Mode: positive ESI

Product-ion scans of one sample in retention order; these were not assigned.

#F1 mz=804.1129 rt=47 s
179.0639 = 71 / 181.0834 = 319 / 183.0985 = 999 / 184.0974 = 244 / 377.0031 = 74 / 394.9923 = 77 / 416.8768 = 77 / 473.9523 = 87 / 550.0195 = 102 / 643.9930 = 136 / 645.0184 = 77 / 663.9797 = 84 / 690.9611 = 87 / 703.7268 = 90

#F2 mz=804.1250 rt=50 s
181.0839 = 242 / 181.9583 = 63 / 183.0455 = 91 / 183.0999 = 999 / 184.1042 = 73 / 199.0951 = 58 / 359.9131 = 60 / 383.0938 = 81 / 533.4190 = 58 / 644.0208 = 138 / 667.9599 = 88 / 677.7906 = 101 / 697.9941 = 60 / 727.9316 = 73

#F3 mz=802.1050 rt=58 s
181.0825 = 457 / 182.0858 = 71 / 183.0995 = 999 / 184.0979 = 80 / 284.9561 = 71 / 294.0299 = 83 / 322.9912 = 74 / 343.0464 = 92 / 370.9325 = 74 / 416.8281 = 104 / 494.6825 = 80 / 547.0670 = 74 / 624.0419 = 89 / 723.9885 = 74

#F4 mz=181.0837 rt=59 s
84.9621 = 129 / 89.9393 = 66 / 139.0142 = 83 / 141.9635 = 43 / 147.0943 = 61 / 159.9738 = 66 / 164.0782 = 63 / 172.0422 = 91 / 181.0851 = 999

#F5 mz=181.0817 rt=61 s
100.9565 = 729 / 129.0267 = 621 / 139.0774 = 513 / 155.0296 = 837 / 156.9596 = 567 / 158.0549 = 999 / 159.0353 = 540 / 159.9697 = 621

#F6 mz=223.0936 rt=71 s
99.9800 = 61 / 117.0582 = 78 / 133.0920 = 84 / 136.9218 = 68 / 152.9860 = 55 / 163.0426 = 87 / 179.0246 = 74 / 184.0429 = 71 / 184.9669 = 58 / 185.1682 = 107 / 203.2560 = 103 / 205.0370 = 97 / 206.1464 = 52 / 223.0965 = 999

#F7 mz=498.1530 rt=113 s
125.0556 = 248 / 128.9897 = 224 / 185.0793 = 999 / 186.0847 = 248 / 186.9792 = 272 / 187.0839 = 240 / 193.0525 = 216 / 213.0403 = 192 / 291.9838 = 216 / 311.1137 = 224 / 315.0188 = 216 / 317.1267 = 248 / 351.1130 = 256 / 426.9553 = 200

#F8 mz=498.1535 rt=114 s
170.0394 = 161 / 172.0624 = 180 / 173.0976 = 132 / 185.0803 = 999 / 227.0899 = 245 / 232.0412 = 150 / 243.0120 = 150 / 283.1159 = 150 / 317.0697 = 311 / 351.0676 = 150 / 376.9963 = 144 / 398.1532 = 185 / 438.8997 = 150 / 498.1596 = 479

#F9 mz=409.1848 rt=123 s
98.9754 = 91 / 185.0852 = 88 / 206.0326 = 131 / 210.0351 = 75 / 232.0665 = 127 / 261.9838 = 88 / 279.1674 = 78 / 294.0527 = 111 / 298.9809 = 101 / 342.9712 = 91 / 375.9181 = 121 / 390.2461 = 98 / 391.1889 = 95 / 409.1818 = 999

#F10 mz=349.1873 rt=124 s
90.0641 = 97 / 154.0592 = 94 / 183.0791 = 128 / 185.0815 = 179 / 190.0456 = 81 / 211.0782 = 194 / 225.0925 = 100 / 233.0249 = 97 / 239.9375 = 125 / 256.9890 = 106 / 260.1120 = 97 / 283.0041 = 78 / 293.9362 = 81 / 349.1825 = 999

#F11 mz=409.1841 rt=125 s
101.0572 = 82 / 136.0616 = 88 / 155.9841 = 70 / 176.8834 = 100 / 199.0037 = 79 / 203.0098 = 94 / 247.0879 = 97 / 257.0984 = 76 / 263.0428 = 100 / 308.0147 = 88 / 326.9343 = 82 / 329.0024 = 79 / 333.0627 = 88 / 409.1866 = 999

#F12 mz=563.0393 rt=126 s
263.1289 = 107 / 282.1560 = 68 / 285.0968 = 85 / 293.0150 = 999 / 295.0038 = 78 / 298.9570 = 81 / 303.3165 = 75 / 308.0077 = 78 / 322.9733 = 104 / 337.1320 = 88 / 339.1524 = 75 / 344.9984 = 114 / 456.9973 = 78 / 499.4942 = 88

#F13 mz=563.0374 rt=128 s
271.0272 = 66 / 272.0842 = 36 / 290.0119 = 33 / 290.1439 = 33 / 293.0150 = 999 / 294.0142 = 161 / 311.0275 = 145 / 317.9859 = 34 / 425.0732 = 38 / 454.1060 = 35 / 490.0051 = 38 / 496.0378 = 38 / 503.1340 = 32 / 539.5015 = 45

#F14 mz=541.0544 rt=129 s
108.0456 = 35 / 156.0109 = 430 / 158.0145 = 44 / 271.0323 = 999 / 272.0334 = 176 / 273.0241 = 77 / 279.1219 = 54 / 283.1556 = 40 / 346.0191 = 35 / 363.0070 = 64 / 371.0171 = 35 / 387.0115 = 33 / 477.0510 = 33 / 493.1357 = 37

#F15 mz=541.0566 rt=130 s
108.0459 = 44 / 156.0114 = 829 / 158.0090 = 53 / 269.1357 = 59 / 271.0322 = 999 / 272.0337 = 175 / 272.1155 = 52 / 273.0282 = 59 / 283.1609 = 50 / 317.0774 = 49 / 341.1909 = 43 / 357.2301 = 58 / 363.0294 = 41 / 428.1812 = 40

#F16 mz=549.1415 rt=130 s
125.0953 = 43 / 213.9826 = 36 / 258.1725 = 44 / 279.1222 = 999 / 280.1342 = 74 / 281.1361 = 101 / 283.1158 = 59 / 283.1524 = 130 / 293.0167 = 40 / 363.0143 = 54 / 410.9773 = 44 / 443.9860 = 47 / 471.9739 = 43 / 497.8617 = 44

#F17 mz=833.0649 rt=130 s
215.0598 = 59 / 241.0764 = 78 / 293.0164 = 999 / 294.0119 = 88 / 295.0114 = 198 / 387.9969 = 57 / 409.1803 = 74 / 487.0757 = 68 / 563.0370 = 247 / 564.0420 = 100 / 578.9562 = 64 / 619.0608 = 56 / 668.5565 = 56 / 710.1384 = 52

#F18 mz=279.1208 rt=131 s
189.0345 = 38 / 203.9225 = 64 / 204.0442 = 40 / 213.9263 = 53 / 214.9593 = 40 / 222.0726 = 43 / 222.1517 = 34 / 231.9361 = 34 / 239.0269 = 55 / 239.0954 = 62 / 252.8914 = 60 / 254.0288 = 60 / 274.0233 = 55 / 279.1206 = 999

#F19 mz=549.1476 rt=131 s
154.0234 = 69 / 222.9500 = 56 / 279.1211 = 999 / 280.1236 = 85 / 281.1412 = 110 / 283.1556 = 159 / 283.9514 = 63 / 293.0133 = 103 / 296.0138 = 50 / 311.0291 = 52 / 338.0056 = 52 / 344.9941 = 81 / 406.7466 = 54 / 512.0796 = 56

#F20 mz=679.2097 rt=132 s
248.0919 = 92 / 283.1254 = 115 / 338.9832 = 115 / 345.0215 = 155 / 394.9527 = 99 / 408.1795 = 191 / 409.1841 = 999 / 412.2078 = 96 / 473.0333 = 125 / 513.2899 = 102 / 529.0703 = 96 / 597.0157 = 109 / 598.0447 = 122 / 617.9463 = 102

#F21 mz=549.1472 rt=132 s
245.0885 = 70 / 271.0317 = 205 / 279.1199 = 999 / 280.1222 = 197 / 281.1386 = 72 / 283.1507 = 203 / 293.0118 = 150 / 294.0337 = 66 / 314.0415 = 60 / 319.0970 = 55 / 338.1103 = 55 / 366.1453 = 56 / 504.0197 = 55 / 540.0347 = 68

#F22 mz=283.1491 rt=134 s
80.9485 = 48 / 123.0803 = 56 / 164.0280 = 52 / 183.0340 = 48 / 207.1057 = 66 / 230.9521 = 46 / 238.9818 = 50 / 241.1078 = 48 / 247.1629 = 46 / 259.0769 = 117 / 265.1534 = 113 / 266.1356 = 60 / 281.1365 = 147 / 283.1507 = 999

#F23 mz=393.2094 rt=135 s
176.9042 = 64 / 189.0034 = 61 / 190.1327 = 94 / 237.1126 = 110 / 252.0681 = 79 / 294.0257 = 76 / 302.9544 = 67 / 345.1253 = 76 / 347.0044 = 76 / 350.1585 = 64 / 364.0819 = 70 / 389.0443 = 61 / 391.1758 = 76 / 393.2124 = 999

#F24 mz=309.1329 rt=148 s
99.0814 = 54 / 145.0482 = 81 / 153.0920 = 52 / 156.0134 = 50 / 160.0096 = 52 / 203.1590 = 59 / 220.0397 = 61 / 234.0616 = 136 / 234.0868 = 75 / 252.0990 = 66 / 285.0275 = 59 / 307.0022 = 145 / 307.1308 = 115 / 309.1325 = 999

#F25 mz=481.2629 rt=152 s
167.0440 = 49 / 189.0053 = 44 / 249.1139 = 41 / 304.1767 = 49 / 311.0993 = 66 / 320.0192 = 47 / 326.1832 = 41 / 326.2339 = 51 / 331.0794 = 43 / 333.0059 = 44 / 348.1332 = 46 / 461.0119 = 57 / 479.2427 = 101 / 481.2643 = 999

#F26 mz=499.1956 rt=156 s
151.0377 = 198 / 152.1190 = 47 / 169.0505 = 74 / 182.0600 = 54 / 185.0822 = 96 / 265.1096 = 47 / 295.0817 = 50 / 307.1122 = 49 / 325.1601 = 47 / 341.1024 = 52 / 364.0981 = 50 / 388.0428 = 49 / 451.1843 = 61 / 499.1997 = 999

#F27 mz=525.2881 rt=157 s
83.0524 = 39 / 154.0514 = 38 / 181.0541 = 89 / 219.1021 = 48 / 219.1368 = 40 / 229.0523 = 39 / 275.0332 = 37 / 283.1564 = 105 / 335.1070 = 39 / 389.0581 = 34 / 442.2445 = 51 / 465.0762 = 39 / 508.1620 = 37 / 525.2913 = 999

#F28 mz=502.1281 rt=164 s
121.1024 = 481 / 133.0984 = 629 / 135.1142 = 555 / 147.1161 = 555 / 181.0503 = 999 / 199.0587 = 796 / 239.0324 = 555 / 251.1372 = 555 / 276.9684 = 481 / 312.1232 = 537 / 443.1602 = 518 / 466.0941 = 611 / 492.0375 = 555 / 502.1267 = 611

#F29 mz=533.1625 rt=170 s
160.0811 = 88 / 173.1314 = 139 / 215.0975 = 102 / 219.0069 = 95 / 231.0530 = 88 / 252.0502 = 108 / 273.0846 = 95 / 285.1354 = 112 / 336.9136 = 108 / 345.2031 = 122 / 411.1422 = 119 / 440.0386 = 119 / 531.2001 = 95 / 533.1660 = 999

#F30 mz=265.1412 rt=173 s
121.1029 = 72 / 145.0446 = 62 / 165.0082 = 69 / 180.0725 = 108 / 187.0835 = 121 / 205.0804 = 59 / 207.0390 = 82 / 207.1417 = 82 / 209.1193 = 82 / 219.0432 = 79 / 255.0450 = 62 / 256.0308 = 72 / 258.0594 = 134 / 265.1430 = 999

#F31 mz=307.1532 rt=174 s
119.0785 = 55 / 148.1192 = 58 / 181.0249 = 63 / 219.1427 = 70 / 243.0968 = 51 / 245.0677 = 68 / 258.0713 = 72 / 262.9967 = 60 / 273.0341 = 46 / 286.1029 = 55 / 288.1889 = 60 / 291.1642 = 84 / 305.1329 = 275 / 307.1536 = 999

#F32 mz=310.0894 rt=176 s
81.0295 = 710 / 111.0848 = 736 / 121.0647 = 868 / 151.0388 = 684 / 154.0279 = 789 / 167.0413 = 973 / 179.0034 = 815 / 210.0220 = 736 / 218.0515 = 763 / 219.0593 = 920 / 263.0928 = 710 / 290.1487 = 815 / 308.1548 = 815 / 308.1830 = 999

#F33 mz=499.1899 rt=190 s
151.0387 = 208 / 172.0921 = 73 / 178.0181 = 69 / 200.0155 = 69 / 233.1242 = 71 / 251.0146 = 93 / 263.0728 = 66 / 281.0691 = 66 / 313.0858 = 88 / 313.1203 = 110 / 357.1462 = 76 / 415.7234 = 69 / 497.2246 = 86 / 499.1891 = 999

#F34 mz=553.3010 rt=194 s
174.0060 = 81 / 207.0873 = 79 / 253.0463 = 73 / 317.1408 = 92 / 335.1839 = 92 / 361.9448 = 89 / 403.0316 = 76 / 470.5223 = 118 / 479.2433 = 84 / 487.2059 = 94 / 551.1947 = 81 / 551.2720 = 110 / 551.3322 = 144 / 553.2986 = 999

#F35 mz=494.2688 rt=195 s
133.0895 = 84 / 283.0470 = 79 / 311.0548 = 92 / 323.0627 = 103 / 339.7207 = 87 / 365.8305 = 82 / 380.9670 = 131 / 381.9608 = 116 / 420.1148 = 105 / 443.9676 = 152 / 483.2758 = 87 / 491.2735 = 166 / 491.7725 = 82 / 494.2689 = 999

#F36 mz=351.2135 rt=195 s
123.0781 = 79 / 158.9274 = 76 / 198.0824 = 79 / 203.0873 = 79 / 235.0869 = 115 / 247.0894 = 84 / 267.1173 = 87 / 274.0433 = 73 / 288.2081 = 70 / 333.0765 = 73 / 333.2003 = 124 / 336.1992 = 68 / 349.1953 = 129 / 351.2166 = 999

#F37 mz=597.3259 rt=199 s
88.0490 = 93 / 89.0598 = 99 / 139.0721 = 80 / 166.0933 = 84 / 184.0711 = 204 / 205.0165 = 80 / 391.1388 = 93 / 407.1409 = 84 / 416.0830 = 114 / 488.2520 = 90 / 544.1292 = 96 / 549.0915 = 96 / 595.3290 = 139 / 597.3314 = 999

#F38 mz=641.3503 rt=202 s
155.0113 = 119 / 210.1132 = 153 / 226.9705 = 132 / 292.9427 = 128 / 325.1651 = 136 / 332.0143 = 149 / 424.0623 = 140 / 427.4893 = 140 / 436.0837 = 136 / 448.0772 = 157 / 549.5971 = 145 / 622.8544 = 157 / 638.8446 = 187 / 641.3565 = 999

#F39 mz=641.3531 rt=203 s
89.0602 = 172 / 133.0908 = 199 / 135.0480 = 102 / 144.0777 = 78 / 209.1229 = 78 / 455.9627 = 80 / 484.5107 = 78 / 520.7477 = 85 / 557.7646 = 78 / 559.1932 = 82 / 638.3427 = 145 / 638.8545 = 112 / 639.3867 = 165 / 641.3485 = 999

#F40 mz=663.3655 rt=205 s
89.0582 = 171 / 185.9546 = 266 / 212.1973 = 201 / 275.0756 = 201 / 337.9844 = 183 / 356.6645 = 195 / 422.8347 = 201 / 425.9131 = 189 / 432.5321 = 236 / 638.8721 = 225 / 659.9751 = 183 / 660.3527 = 236 / 661.3647 = 219 / 663.3681 = 999

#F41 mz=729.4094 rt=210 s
151.0363 = 191 / 192.0285 = 77 / 218.0161 = 92 / 264.0923 = 92 / 515.6251 = 101 / 548.1660 = 92 / 611.0253 = 77 / 619.4786 = 111 / 707.2508 = 80 / 719.4252 = 160 / 726.3959 = 80 / 726.8828 = 126 / 727.4225 = 304 / 729.4012 = 999

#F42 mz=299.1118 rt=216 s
81.0687 = 90 / 85.0277 = 90 / 97.1013 = 107 / 121.0292 = 97 / 127.0815 = 131 / 152.1082 = 97 / 159.0789 = 104 / 234.1260 = 131 / 263.0383 = 94 / 268.0238 = 87 / 276.9409 = 97 / 297.1634 = 104 / 297.2358 = 117 / 299.1099 = 999

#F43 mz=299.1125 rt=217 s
157.0155 = 89 / 183.0656 = 102 / 202.0049 = 92 / 221.0812 = 99 / 251.1179 = 99 / 253.1158 = 96 / 256.1919 = 86 / 261.1970 = 92 / 271.9649 = 96 / 278.0697 = 92 / 281.1393 = 86 / 282.1791 = 92 / 297.1433 = 83 / 299.1123 = 999

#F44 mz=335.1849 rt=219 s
145.8962 = 65 / 151.0350 = 100 / 179.0735 = 81 / 201.0788 = 68 / 219.0932 = 87 / 220.9452 = 81 / 256.9162 = 87 / 283.1958 = 93 / 295.1413 = 72 / 295.1872 = 75 / 304.0881 = 100 / 333.1580 = 100 / 333.1826 = 75 / 335.1806 = 999

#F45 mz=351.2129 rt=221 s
161.0581 = 52 / 173.0221 = 44 / 183.1011 = 42 / 193.0614 = 64 / 201.0928 = 58 / 209.0827 = 52 / 236.9373 = 46 / 247.0909 = 42 / 251.1300 = 38 / 298.1445 = 40 / 326.2998 = 46 / 327.9924 = 50 / 349.1973 = 50 / 351.2169 = 999

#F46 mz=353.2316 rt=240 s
191.9855 = 115 / 237.1355 = 102 / 238.9557 = 102 / 251.0835 = 92 / 266.9575 = 119 / 274.0499 = 92 / 321.1750 = 115 / 327.0550 = 112 / 328.0033 = 109 / 332.8434 = 152 / 337.2435 = 99 / 348.9928 = 92 / 351.2112 = 132 / 353.2291 = 999

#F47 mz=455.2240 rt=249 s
80.0546 = 467 / 183.1054 = 419 / 189.1295 = 435 / 211.0898 = 467 / 222.1172 = 451 / 245.1346 = 999 / 267.1181 = 612 / 283.1188 = 693 / 323.0894 = 419 / 331.0150 = 451 / 367.8710 = 500 / 378.0369 = 419 / 389.1436 = 435 / 453.2694 = 596

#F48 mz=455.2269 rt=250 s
127.0727 = 65 / 225.0207 = 83 / 267.1201 = 70 / 272.9856 = 102 / 279.0898 = 57 / 314.1116 = 65 / 320.0324 = 99 / 326.1666 = 89 / 327.1789 = 68 / 355.1320 = 68 / 363.0677 = 60 / 409.0355 = 60 / 436.3008 = 63 / 455.2285 = 999

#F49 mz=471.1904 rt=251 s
125.0953 = 98 / 164.9258 = 63 / 185.0994 = 65 / 209.0831 = 81 / 227.0601 = 150 / 245.0736 = 284 / 246.9977 = 76 / 263.0830 = 120 / 301.1003 = 107 / 369.3069 = 70 / 374.1050 = 100 / 382.0940 = 65 / 411.0294 = 72 / 471.1895 = 999

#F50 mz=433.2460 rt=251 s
83.0859 = 82 / 125.0939 = 298 / 171.1002 = 255 / 189.1108 = 194 / 227.1318 = 999 / 228.1142 = 110 / 245.1388 = 778 / 369.6677 = 88 / 397.2099 = 82 / 415.2325 = 766 / 416.2366 = 159 / 417.2167 = 107 / 417.2460 = 90 / 431.2352 = 93

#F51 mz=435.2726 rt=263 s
169.0230 = 85 / 211.1381 = 85 / 217.0360 = 78 / 234.0815 = 88 / 250.8565 = 107 / 265.1460 = 91 / 291.6856 = 107 / 298.9217 = 81 / 315.0887 = 78 / 327.0561 = 117 / 328.1999 = 130 / 411.9669 = 85 / 433.2542 = 355 / 435.2754 = 999

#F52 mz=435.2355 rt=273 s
126.0701 = 73 / 188.0356 = 88 / 218.0849 = 104 / 307.1282 = 78 / 361.1319 = 78 / 382.1588 = 83 / 385.8648 = 99 / 394.0119 = 78 / 394.6738 = 88 / 403.1847 = 78 / 415.1300 = 164 / 425.0459 = 78 / 433.2535 = 107 / 435.2361 = 999

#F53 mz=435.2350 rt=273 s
164.0326 = 69 / 171.1688 = 72 / 184.0475 = 84 / 192.9688 = 84 / 195.0862 = 72 / 199.0702 = 96 / 210.0869 = 72 / 235.0145 = 87 / 356.3714 = 78 / 373.9957 = 81 / 383.0102 = 129 / 401.1550 = 99 / 412.7364 = 72 / 435.2323 = 999

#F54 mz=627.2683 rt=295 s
225.9288 = 87 / 319.1402 = 85 / 331.9571 = 114 / 338.0633 = 78 / 355.9547 = 87 / 453.1838 = 80 / 458.1839 = 114 / 499.8959 = 80 / 592.3136 = 87 / 623.0326 = 90 / 624.0315 = 999 / 625.0295 = 139 / 625.3555 = 119 / 627.2700 = 389

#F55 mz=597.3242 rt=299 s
183.0327 = 67 / 211.1019 = 72 / 227.1594 = 65 / 233.0442 = 60 / 267.1199 = 60 / 294.9962 = 60 / 331.9950 = 60 / 369.2420 = 60 / 410.2197 = 79 / 532.2849 = 57 / 541.6640 = 57 / 557.0488 = 62 / 595.3234 = 158 / 597.3275 = 999

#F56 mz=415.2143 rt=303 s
109.0993 = 87 / 117.0708 = 99 / 119.0844 = 999 / 135.0792 = 158 / 182.9350 = 109 / 191.1031 = 81 / 217.0755 = 87 / 219.1338 = 87 / 223.9929 = 87 / 281.1404 = 214 / 291.1526 = 93 / 333.0537 = 105 / 354.1642 = 87 / 373.2374 = 78

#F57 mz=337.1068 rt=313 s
129.0378 = 96 / 133.0722 = 87 / 137.1362 = 84 / 174.1289 = 90 / 225.1224 = 90 / 229.0494 = 93 / 230.0392 = 90 / 230.0661 = 81 / 241.9443 = 109 / 244.9214 = 87 / 268.9646 = 96 / 297.1263 = 81 / 335.2209 = 999 / 337.1060 = 865

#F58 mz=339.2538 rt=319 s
143.0475 = 72 / 163.0738 = 88 / 201.0992 = 88 / 214.9952 = 103 / 259.0730 = 97 / 293.1121 = 94 / 309.6901 = 81 / 315.0629 = 88 / 322.9270 = 81 / 323.2401 = 75 / 337.0772 = 147 / 337.1019 = 160 / 337.2240 = 232 / 339.2489 = 999

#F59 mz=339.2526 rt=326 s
107.0836 = 75 / 170.0775 = 72 / 194.9077 = 83 / 203.0214 = 63 / 219.2164 = 81 / 228.0977 = 72 / 240.0465 = 66 / 247.0745 = 72 / 284.0955 = 66 / 295.2244 = 63 / 307.1056 = 95 / 337.1009 = 89 / 337.2380 = 248 / 339.2479 = 999

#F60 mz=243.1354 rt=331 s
133.0562 = 86 / 134.9945 = 57 / 165.0721 = 64 / 227.9457 = 83 / 238.9918 = 83 / 243.1371 = 999

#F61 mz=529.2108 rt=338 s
155.0270 = 58 / 238.1298 = 65 / 292.0953 = 357 / 293.0911 = 56 / 299.1027 = 65 / 325.1690 = 58 / 329.1022 = 65 / 371.1633 = 60 / 381.1544 = 56 / 511.4933 = 56 / 526.3120 = 67 / 527.3093 = 63 / 527.3365 = 58 / 529.2124 = 999

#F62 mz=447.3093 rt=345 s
186.1491 = 102 / 199.1372 = 111 / 258.9951 = 105 / 365.1432 = 130 / 375.0204 = 133 / 383.1594 = 293 / 401.1686 = 453 / 411.6849 = 111 / 419.1758 = 216 / 420.1812 = 154 / 437.1885 = 240 / 438.1927 = 114 / 442.1895 = 200 / 447.3069 = 999

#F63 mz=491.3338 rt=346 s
197.0826 = 139 / 232.1324 = 97 / 266.0803 = 113 / 383.1531 = 139 / 401.1660 = 314 / 419.1796 = 365 / 420.1807 = 356 / 425.1854 = 165 / 427.4317 = 136 / 437.1931 = 188 / 439.1903 = 142 / 442.1902 = 391 / 489.3155 = 165 / 491.3369 = 999

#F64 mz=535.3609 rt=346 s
203.1278 = 51 / 232.9866 = 58 / 259.0038 = 55 / 277.1869 = 49 / 340.0211 = 92 / 342.8946 = 51 / 350.1278 = 68 / 371.2892 = 66 / 375.2557 = 58 / 401.1889 = 55 / 407.2233 = 64 / 533.3175 = 75 / 533.3495 = 66 / 535.3568 = 999

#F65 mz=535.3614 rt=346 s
155.0700 = 48 / 232.1384 = 75 / 290.9905 = 85 / 352.1703 = 58 / 371.1599 = 80 / 372.1952 = 48 / 414.6888 = 51 / 469.1530 = 73 / 471.0808 = 65 / 480.5462 = 61 / 497.3781 = 48 / 532.3724 = 55 / 533.3489 = 112 / 535.3622 = 999

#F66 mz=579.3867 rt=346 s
97.1025 = 65 / 157.1158 = 80 / 171.0559 = 62 / 235.0747 = 75 / 245.1260 = 80 / 335.1197 = 62 / 437.2117 = 83 / 461.2634 = 67 / 466.7504 = 75 / 556.1613 = 67 / 566.5801 = 72 / 576.3347 = 67 / 577.4017 = 103 / 579.3851 = 999

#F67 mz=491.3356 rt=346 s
277.0022 = 105 / 367.0451 = 105 / 380.1396 = 102 / 383.1551 = 148 / 388.6918 = 99 / 401.1625 = 356 / 402.1713 = 275 / 419.1833 = 430 / 420.1797 = 359 / 421.1762 = 102 / 437.1878 = 210 / 439.1877 = 127 / 442.1994 = 207 / 491.3380 = 999

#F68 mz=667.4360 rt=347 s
80.9458 = 96 / 135.0765 = 92 / 315.1492 = 96 / 319.0356 = 103 / 322.1042 = 89 / 371.1398 = 133 / 371.1703 = 144 / 393.3159 = 92 / 452.1947 = 120 / 557.9966 = 89 / 610.4480 = 92 / 665.2459 = 92 / 665.2972 = 92 / 667.4391 = 999

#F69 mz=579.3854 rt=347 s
133.0665 = 51 / 133.0864 = 40 / 167.0560 = 51 / 186.1233 = 65 / 226.9751 = 41 / 293.0311 = 51 / 301.1533 = 56 / 400.1740 = 41 / 401.1763 = 51 / 408.1046 = 43 / 457.0842 = 56 / 567.1855 = 62 / 577.3445 = 94 / 579.3856 = 999

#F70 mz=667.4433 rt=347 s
127.0797 = 80 / 187.1092 = 66 / 279.1357 = 66 / 283.0249 = 77 / 371.1695 = 89 / 389.0183 = 69 / 422.2389 = 74 / 427.1908 = 100 / 487.2676 = 69 / 488.1140 = 74 / 507.9408 = 72 / 573.9437 = 74 / 665.4115 = 109 / 667.4396 = 999

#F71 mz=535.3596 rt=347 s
87.0447 = 116 / 145.0665 = 74 / 236.1507 = 137 / 251.0290 = 89 / 271.0300 = 71 / 393.2052 = 77 / 426.2853 = 80 / 460.3185 = 74 / 464.1830 = 89 / 488.1386 = 80 / 493.5841 = 98 / 533.3008 = 128 / 533.3425 = 119 / 535.3584 = 999

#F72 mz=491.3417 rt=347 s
224.9996 = 250 / 365.2759 = 339 / 366.1477 = 250 / 398.1248 = 285 / 401.1639 = 999 / 402.1746 = 437 / 419.1762 = 865 / 420.1805 = 856 / 423.1643 = 312 / 437.1960 = 767 / 442.1934 = 669 / 443.1967 = 508 / 485.3188 = 384 / 488.2991 = 294

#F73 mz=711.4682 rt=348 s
208.1393 = 78 / 414.0357 = 81 / 414.9490 = 81 / 419.1655 = 91 / 464.8214 = 85 / 550.8029 = 116 / 618.0895 = 88 / 662.1336 = 81 / 686.2562 = 85 / 694.4160 = 81 / 702.6996 = 81 / 709.3873 = 138 / 709.4603 = 175 / 711.4608 = 999

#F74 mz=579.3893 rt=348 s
125.1058 = 60 / 202.0924 = 54 / 220.1018 = 60 / 222.9586 = 52 / 295.1669 = 76 / 338.3056 = 52 / 353.2471 = 54 / 448.3369 = 54 / 511.1505 = 72 / 547.2526 = 60 / 558.2622 = 58 / 577.3362 = 52 / 577.3729 = 74 / 579.3873 = 999

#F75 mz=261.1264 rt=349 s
95.0788 = 513 / 96.0796 = 999 / 198.8403 = 432 / 231.0906 = 621 / 245.0974 = 432 / 249.1630 = 621

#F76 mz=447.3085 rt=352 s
132.9628 = 76 / 183.1092 = 88 / 199.2029 = 71 / 235.1621 = 100 / 379.1688 = 71 / 385.1886 = 94 / 387.1899 = 68 / 401.1590 = 109 / 419.1604 = 76 / 429.3283 = 71 / 437.1964 = 191 / 437.4591 = 103 / 445.2393 = 82 / 447.3113 = 999

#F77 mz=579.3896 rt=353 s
166.1022 = 77 / 174.0825 = 64 / 177.0907 = 72 / 241.1069 = 67 / 245.0909 = 67 / 260.1779 = 64 / 293.2108 = 87 / 312.6639 = 69 / 321.2440 = 67 / 330.9021 = 105 / 379.1675 = 74 / 545.1156 = 72 / 577.3860 = 182 / 579.3918 = 999

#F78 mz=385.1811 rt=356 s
129.0678 = 83 / 219.0390 = 70 / 271.2394 = 73 / 289.1223 = 70 / 326.1069 = 102 / 338.9135 = 92 / 342.2122 = 92 / 351.2686 = 105 / 355.2166 = 76 / 360.2419 = 191 / 372.1546 = 89 / 376.1978 = 102 / 383.3397 = 80 / 385.1785 = 999

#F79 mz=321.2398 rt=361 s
135.0799 = 55 / 144.0938 = 55 / 174.9604 = 47 / 202.0383 = 72 / 205.0303 = 47 / 205.0837 = 80 / 219.1330 = 61 / 229.2149 = 69 / 235.1686 = 66 / 303.2187 = 58 / 304.2318 = 63 / 319.1799 = 116 / 321.2424 = 999

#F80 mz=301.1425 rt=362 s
133.0830 = 77 / 182.9982 = 127 / 190.0427 = 80 / 221.0612 = 100 / 235.1309 = 80 / 243.1411 = 80 / 245.0777 = 57 / 267.1949 = 77 / 276.2639 = 87 / 276.8240 = 124 / 277.0600 = 53 / 299.1866 = 187 / 301.1425 = 999

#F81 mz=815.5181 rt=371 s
135.1156 = 85 / 345.1846 = 99 / 346.0862 = 85 / 369.3205 = 102 / 371.1986 = 85 / 383.1902 = 89 / 467.3109 = 99 / 522.2368 = 92 / 590.0837 = 85 / 605.3726 = 105 / 635.4598 = 89 / 729.3671 = 105 / 751.3887 = 102 / 815.5103 = 999

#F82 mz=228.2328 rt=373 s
89.9517 = 60 / 102.0898 = 73 / 148.0055 = 56 / 169.0660 = 60 / 172.0743 = 65 / 177.0106 = 50 / 177.1063 = 67 / 182.9609 = 54 / 195.1189 = 86 / 203.1334 = 41 / 208.9422 = 54 / 211.1784 = 71 / 219.0112 = 37 / 228.2334 = 999

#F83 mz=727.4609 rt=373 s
172.0270 = 99 / 213.0497 = 61 / 258.1305 = 61 / 311.2078 = 66 / 513.7601 = 64 / 574.2910 = 64 / 619.2593 = 71 / 620.3492 = 71 / 633.7390 = 66 / 642.0711 = 69 / 651.5932 = 69 / 724.4340 = 127 / 725.9481 = 66 / 727.4673 = 999

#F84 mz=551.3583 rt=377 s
89.0643 = 120 / 135.0711 = 106 / 231.0332 = 89 / 264.0423 = 103 / 288.1756 = 99 / 293.1051 = 89 / 367.2818 = 89 / 377.2088 = 86 / 436.3480 = 106 / 490.0636 = 86 / 541.3408 = 92 / 549.3370 = 263 / 549.7670 = 175 / 551.3607 = 999

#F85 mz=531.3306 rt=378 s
145.0697 = 60 / 203.0620 = 84 / 268.1443 = 76 / 335.2144 = 76 / 341.2108 = 65 / 365.7199 = 58 / 476.3315 = 71 / 511.2823 = 114 / 514.9334 = 63 / 515.3337 = 104 / 528.3348 = 58 / 529.3129 = 58 / 529.3653 = 82 / 531.3253 = 999

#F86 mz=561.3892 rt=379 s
122.0651 = 74 / 173.0824 = 80 / 236.9603 = 96 / 300.8770 = 80 / 335.1445 = 86 / 403.1851 = 92 / 408.2675 = 86 / 430.2169 = 77 / 445.1360 = 74 / 445.8950 = 123 / 520.3191 = 80 / 539.2509 = 86 / 547.1363 = 139 / 561.3969 = 999

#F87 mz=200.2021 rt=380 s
98.1028 = 98 / 117.9479 = 108 / 158.0847 = 69 / 195.9743 = 55 / 200.2007 = 999

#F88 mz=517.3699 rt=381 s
99.9830 = 81 / 109.0996 = 84 / 135.0880 = 120 / 157.1009 = 101 / 291.0059 = 64 / 339.1969 = 78 / 393.1953 = 64 / 398.3594 = 98 / 439.3176 = 67 / 456.2062 = 98 / 460.2346 = 67 / 475.1566 = 90 / 515.3699 = 140 / 517.3738 = 999

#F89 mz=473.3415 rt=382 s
127.0769 = 718 / 184.0563 = 812 / 185.1162 = 905 / 190.1283 = 780 / 275.0591 = 749 / 305.1419 = 780 / 316.1631 = 843 / 414.2505 = 999 / 428.7304 = 780 / 453.3343 = 749 / 454.3513 = 937 / 457.3125 = 999 / 470.7918 = 843 / 471.3089 = 874

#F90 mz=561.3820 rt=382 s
85.1004 = 74 / 136.9254 = 77 / 219.0939 = 96 / 313.1720 = 86 / 369.2708 = 96 / 383.6667 = 115 / 417.0651 = 96 / 437.0593 = 83 / 442.3096 = 77 / 450.2549 = 125 / 487.2634 = 86 / 518.3372 = 80 / 534.2216 = 96 / 561.3760 = 999

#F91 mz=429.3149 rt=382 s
85.1007 = 74 / 110.0740 = 83 / 171.9671 = 100 / 201.1267 = 77 / 208.0701 = 108 / 246.1887 = 91 / 271.2121 = 128 / 346.1647 = 97 / 352.6986 = 77 / 394.3636 = 100 / 405.3040 = 77 / 407.8141 = 85 / 427.2123 = 105 / 429.3093 = 999
